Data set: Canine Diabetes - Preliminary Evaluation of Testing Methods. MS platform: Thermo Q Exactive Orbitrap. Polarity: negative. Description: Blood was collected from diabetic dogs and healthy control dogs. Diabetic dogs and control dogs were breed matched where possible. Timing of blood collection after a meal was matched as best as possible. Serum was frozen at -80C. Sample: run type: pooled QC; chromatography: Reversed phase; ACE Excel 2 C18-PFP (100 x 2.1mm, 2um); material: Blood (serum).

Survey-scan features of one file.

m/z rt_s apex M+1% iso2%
373.8920 36 1.1e5 - -
276.8923 36 1.0e5 - -
402.9167 36 6.7e5 37 35
302.8983 36 5.8e5 - -
148.9497 36 5.6e5 12 45
434.8698 36 3.5e5 - -
278.9075 36 3.0e5 15 52
416.8794 36 3.0e5 26 -
400.9018 36 2.9e5 35 -
346.8884 36 2.6e5 - -
374.8993 36 2.4e5 19 -
264.9263 36 2.3e5 - -
128.9678 36 2.0e5 14 44
508.8858 36 1.7e5 25 -
334.9211 36 1.6e5 - -
532.8761 36 1.5e5 30 28
89.0098 36 1.3e5 - -
328.8930 36 1.1e5 32 -
271.9444 36 1.8e5 - -
390.8772 36 1.4e5 - -
548.8531 36 1.3e5 28 -
432.8550 36 1.1e5 - -
398.8828 36 1.1e5 41 -
178.9490 37 2.3e5 - -
386.9405 37 1.6e5 - -
546.8378 37 1.3e5 26 -
244.9638 37 2.3e5 24 -
486.8841 37 2.1e5 25 -
470.9064 37 1.5e5 40 29
502.8607 37 9.8e4 - -
356.9241 37 6.9e5 19 -
372.9015 37 3.7e5 - -
178.9772 37 3.3e5 - -
354.9086 37 3.0e5 22 13
340.9470 37 2.4e5 32 31
222.9347 37 2.2e5 - -
284.9178 37 2.1e5 - -
338.9308 37 2.0e5 22 27
268.9402 37 1.9e5 - -
92.0067 37 1.6e5 - -
